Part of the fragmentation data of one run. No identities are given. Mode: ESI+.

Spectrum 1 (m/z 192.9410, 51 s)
[56.962, 5] [58.956, 9] [84.960, 100] [100.933, 8] [102.945, 9] [102.971, 21] [116.929, 9] [128.941, 5] [128.966, 38] [129.015, 16] [130.962, 4] [132.903, 9] [136.919, 15] [147.038, 8] [154.974, 6] [156.973, 13] [174.964, 19] [183.914, 16] [192.938, 8]

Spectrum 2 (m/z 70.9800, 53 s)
[53.039, 58] [56.963, 61] [70.980, 100]

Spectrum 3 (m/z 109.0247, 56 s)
[79.010, 13] [80.962, 11] [80.994, 48] [81.031, 12] [84.960, 5] [90.904, 5] [90.979, 17] [99.963, 9] [109.024, 100]

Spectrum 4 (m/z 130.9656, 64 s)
[84.960, 100] [130.964, 55]

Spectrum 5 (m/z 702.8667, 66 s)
[90.978, 16] [158.964, 16] [226.953, 100] [227.954, 4] [294.941, 15] [362.929, 38] [430.916, 20] [498.899, 6] [566.890, 3]

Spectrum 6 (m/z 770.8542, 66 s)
[90.976, 13] [158.965, 19] [226.952, 100] [227.960, 3] [294.937, 11] [296.938, 3] [362.928, 43] [430.916, 39] [498.901, 9] [566.892, 5] [702.864, 3] [770.852, 2]

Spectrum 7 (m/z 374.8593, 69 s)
[80.949, 18] [164.929, 100] [222.891, 42] [244.869, 25] [260.852, 44] [288.866, 3] [306.854, 24] [306.875, 34] [329.277, 10]

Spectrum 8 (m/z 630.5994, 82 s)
[80.949, 11] [96.920, 43] [136.045, 19] [154.059, 49] [156.906, 11] [164.931, 43] [244.877, 22] [246.864, 27] [254.822, 11] [274.787, 12] [280.851, 76] [282.841, 79] [288.860, 26] [298.818, 25] [302.836, 100] [304.835, 31] [338.808, 17] [340.803, 67] [360.794, 81] [361.006, 13] [362.787, 34] [376.770, 12] [396.769, 61] [418.748, 49] [420.744, 21] [421.236, 18] [424.793, 28] [456.729, 25] [476.706, 42] [478.702, 38] [517.888, 16] [534.784, 84] [534.864, 14] [536.656, 46] [546.343, 13] [570.967, 22]

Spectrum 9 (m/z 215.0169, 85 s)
[74.008, 79] [74.040, 5] [80.946, 26] [84.043, 73] [93.980, 13] [96.922, 58] [96.961, 7] [162.026, 63] [162.048, 7] [215.017, 100]

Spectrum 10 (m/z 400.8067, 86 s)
[80.943, 3] [246.867, 2] [281.075, 2] [306.873, 10] [342.794, 9] [364.777, 3] [364.828, 80] [364.947, 2] [364.972, 4] [400.808, 100]

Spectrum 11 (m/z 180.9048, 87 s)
[83.024, 3] [180.905, 100]

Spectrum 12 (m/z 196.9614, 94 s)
[80.947, 84] [80.974, 12] [98.984, 84] [178.913, 5] [196.962, 100]

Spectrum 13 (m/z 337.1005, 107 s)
[60.081, 6] [67.040, 2] [123.055, 4] [124.938, 3] [127.032, 3] [142.948, 40] [162.049, 2] [170.075, 4] [180.904, 7] [185.098, 100] [186.108, 2] [201.094, 4] [202.958, 3] [229.088, 55] [229.144, 3] [230.098, 5] [260.864, 4] [282.845, 2] [293.110, 5] [337.101, 16]

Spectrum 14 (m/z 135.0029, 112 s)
[58.968, 11] [62.980, 100] [71.069, 13] [72.987, 23] [79.053, 6] [84.960, 64] [114.996, 30] [116.932, 77] [116.974, 40] [116.988, 19]

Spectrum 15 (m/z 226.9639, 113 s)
[107.009, 2] [118.918, 15] [136.931, 100] [154.987, 12] [180.959, 5]

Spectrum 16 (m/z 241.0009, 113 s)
[113.007, 17] [128.985, 22] [133.007, 10] [139.024, 27] [142.949, 100] [150.968, 47] [157.039, 4] [159.031, 24] [176.963, 11] [185.027, 25] [187.022, 18] [222.965, 10]

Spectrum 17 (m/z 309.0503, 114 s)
[100.991, 6] [112.991, 6] [128.986, 75] [135.003, 22] [145.019, 19] [156.975, 5] [164.977, 5] [173.012, 100] [173.969, 2] [174.990, 8] [201.006, 16] [210.987, 12] [211.988, 3] [219.018, 36] [242.957, 4] [244.881, 5] [252.916, 6] [270.927, 3] [272.932, 3]

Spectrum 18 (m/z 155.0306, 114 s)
[55.019, 70] [55.989, 8] [56.965, 35] [64.997, 82] [65.027, 2] [66.985, 4] [74.002, 5] [74.976, 3] [78.998, 4] [86.976, 6] [87.013, 8] [100.992, 64] [110.976, 100] [118.917, 4] [128.987, 75] [147.001, 6]

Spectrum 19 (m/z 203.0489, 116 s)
[60.083, 6] [72.044, 5] [85.012, 22] [85.028, 20] [94.996, 39] [97.011, 10] [100.077, 16] [113.005, 18] [113.019, 63] [113.063, 2] [129.040, 18] [139.023, 100] [145.052, 15] [157.036, 40] [203.050, 3]

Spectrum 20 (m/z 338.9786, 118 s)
[80.946, 3] [84.044, 4] [102.131, 9] [120.964, 3] [124.934, 3] [128.069, 5] [135.004, 4] [142.949, 28] [155.045, 6] [158.917, 3] [164.933, 19] [176.964, 9] [220.917, 7] [226.963, 6] [230.933, 7] [244.874, 3] [246.908, 4] [248.887, 3] [248.946, 100] [249.005, 8] [249.929, 4] [260.858, 3] [281.055, 6] [319.017, 4]

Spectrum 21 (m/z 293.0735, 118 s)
[85.014, 3] [85.104, 2] [108.000, 6] [129.039, 22] [135.000, 9] [139.022, 9] [150.893, 10] [152.999, 12] [157.035, 100] [157.123, 2] [164.933, 4] [175.047, 25] [180.905, 6] [180.932, 8] [180.947, 3] [184.955, 9] [185.033, 15] [192.990, 4] [203.793, 2] [208.928, 9] [208.958, 2] [211.031, 4] [220.982, 3] [233.057, 8]

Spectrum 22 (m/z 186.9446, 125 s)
[80.948, 12] [84.957, 3] [97.011, 6] [122.953, 8] [136.931, 34] [140.925, 24] [151.930, 11] [154.944, 14] [154.980, 24] [155.012, 26] [159.006, 17] [168.850, 11] [168.910, 7] [168.957, 100] [169.008, 9] [186.944, 71]

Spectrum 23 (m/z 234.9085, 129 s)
[80.950, 37] [189.007, 7] [196.973, 18] [197.013, 2] [216.914, 14] [234.907, 100]

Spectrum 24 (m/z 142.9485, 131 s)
[56.963, 4] [68.981, 2] [99.853, 1] [124.937, 5] [126.093, 4] [142.949, 100]

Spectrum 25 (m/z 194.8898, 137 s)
[98.985, 13] [130.965, 2] [148.928, 1] [149.032, 11] [158.966, 2] [176.925, 1] [177.014, 13] [194.891, 100]

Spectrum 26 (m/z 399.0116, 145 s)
[84.962, 4] [98.976, 9] [124.020, 3] [124.989, 15] [150.969, 3] [168.982, 12] [169.037, 5] [186.991, 8] [206.983, 100] [212.997, 4] [219.014, 7] [240.912, 6] [248.950, 3] [250.016, 6] [251.010, 8] [252.964, 2] [267.001, 8] [293.018, 8] [295.000, 7] [318.999, 15] [342.903, 2] [361.024, 3] [381.027, 10]

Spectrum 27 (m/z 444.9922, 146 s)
[130.049, 5] [148.951, 19] [148.986, 10] [149.840, 3] [166.962, 11] [169.036, 2] [191.001, 9] [192.943, 11] [192.975, 4] [206.990, 7] [208.978, 36] [219.858, 9] [234.989, 7] [236.966, 6] [252.965, 100] [253.723, 3] [257.914, 10] [258.942, 6] [260.970, 3] [270.973, 7] [276.985, 11] [278.976, 3] [300.764, 6] [300.854, 3] [311.004, 6] [322.976, 2] [336.881, 3] [340.985, 13] [346.961, 6] [348.928, 13] [354.977, 3] [372.965, 5] [373.882, 3] [395.881, 5] [408.888, 4] [444.990, 7]

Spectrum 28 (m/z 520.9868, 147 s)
[100.991, 16] [168.980, 84] [183.038, 12] [185.013, 32] [186.989, 9] [187.994, 19] [191.018, 18] [193.018, 25] [213.010, 9] [222.961, 14] [230.981, 96] [231.986, 17] [248.947, 15] [256.995, 29] [299.007, 13] [300.992, 18] [306.869, 8] [310.944, 13] [316.918, 13] [317.020, 37] [328.955, 39] [329.016, 11] [343.003, 28] [350.923, 12] [352.940, 8] [386.963, 9] [386.991, 30] [394.922, 15] [404.997, 88] [416.754, 11] [423.013, 100] [424.000, 8] [448.847, 21] [466.811, 27] [496.880, 13] [503.867, 15]

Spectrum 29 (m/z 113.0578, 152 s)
[62.948, 32] [63.995, 44] [76.927, 68] [81.057, 51] [92.969, 62] [92.988, 64] [93.011, 73] [95.010, 100] [96.008, 39] [96.080, 20]

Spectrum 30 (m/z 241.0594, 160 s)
[58.065, 10] [61.040, 100] [61.079, 12] [83.049, 6] [98.983, 7] [120.979, 4] [121.036, 5] [128.106, 6] [128.941, 5] [142.946, 11] [180.040, 2] [181.026, 87] [196.098, 6] [222.920, 21]

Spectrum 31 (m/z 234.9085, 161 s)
[70.062, 26] [70.096, 1] [82.947, 14] [110.069, 8] [136.929, 2] [199.852, 8] [202.119, 7] [202.876, 22] [202.916, 1] [218.931, 5] [234.911, 100]

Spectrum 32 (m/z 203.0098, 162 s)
[149.926, 6] [164.934, 3] [170.863, 8] [170.906, 1] [170.992, 3] [184.905, 2] [184.972, 6] [185.004, 26] [185.234, 1] [185.963, 1] [188.892, 6] [203.010, 100]

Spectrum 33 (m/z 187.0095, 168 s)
[56.965, 3] [68.982, 45] [84.957, 7] [96.993, 14] [98.992, 70] [101.026, 6] [110.978, 9] [113.005, 27] [118.921, 27] [136.931, 100] [138.978, 9] [140.953, 21] [141.002, 40] [141.055, 5] [154.935, 10] [156.975, 8] [168.878, 2] [168.946, 4] [168.997, 45] [182.009, 7]

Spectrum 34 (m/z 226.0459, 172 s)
[84.043, 28] [98.969, 3] [102.021, 21] [105.989, 13] [110.095, 6] [118.992, 8] [121.953, 17] [123.966, 33] [124.009, 2] [124.044, 1] [134.942, 12] [149.916, 10] [150.060, 15] [150.086, 1] [165.911, 17] [165.978, 6] [182.964, 9] [183.149, 5] [208.873, 9] [220.022, 4] [226.048, 100]

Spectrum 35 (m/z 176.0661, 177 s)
[55.937, 7] [88.075, 11] [88.980, 36] [96.015, 10] [100.988, 11] [101.994, 14] [105.923, 23] [105.961, 2] [142.951, 11] [176.067, 100]

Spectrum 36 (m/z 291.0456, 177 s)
[143.003, 7] [157.010, 3] [158.997, 4] [168.946, 6] [174.991, 8] [187.046, 12] [187.103, 10] [204.900, 9] [222.880, 15] [222.960, 1] [226.905, 6] [247.047, 1] [263.161, 1] [272.904, 4] [291.046, 100]

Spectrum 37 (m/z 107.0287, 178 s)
[57.918, 1] [74.931, 24] [77.019, 26] [88.952, 8] [88.993, 4] [89.017, 2] [89.030, 1] [97.967, 7] [107.029, 100]

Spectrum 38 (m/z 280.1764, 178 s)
[64.077, 3] [84.959, 10] [84.972, 2] [86.097, 100] [132.104, 98] [136.074, 8] [136.929, 16] [176.066, 12] [176.890, 13] [205.905, 5] [212.949, 10] [222.113, 15] [230.958, 6] [231.961, 4] [234.120, 5] [244.938, 5] [261.886, 15]

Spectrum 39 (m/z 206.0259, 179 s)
[170.053, 19] [170.190, 5] [173.958, 6] [174.031, 17] [174.070, 1] [206.026, 100]

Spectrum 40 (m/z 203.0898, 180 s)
[80.948, 8] [84.959, 3] [110.977, 7] [122.969, 14] [131.002, 6] [134.950, 15] [134.999, 8] [136.986, 14] [138.965, 7] [149.926, 14] [152.980, 59] [154.952, 8] [158.105, 3] [160.072, 3] [164.924, 3] [166.960, 14] [166.993, 18] [171.062, 100] [171.098, 3] [171.153, 2] [175.891, 6] [185.093, 11] [203.088, 27]

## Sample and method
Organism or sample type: Mus musculus
Mass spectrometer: 6545 Q-TOF LC/MS
Preparation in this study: BALF extracted with chloroform-methanol-water (1:3:1); Agilent 6545 Q-TOF, Poroshell 120 SB-C18 reversed-phase column, positive ESI mode, MS1 threshold 1E4, MS2 1E3.
This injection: treatment: ARDS, engineered EVs (IL10); extract: chloroform-methanol-water (1:3:1); health: ARDS; latitude and longitude as deposited: 40.00 N, 83.02 W; material: bronchoalveolar lavage fluid
Data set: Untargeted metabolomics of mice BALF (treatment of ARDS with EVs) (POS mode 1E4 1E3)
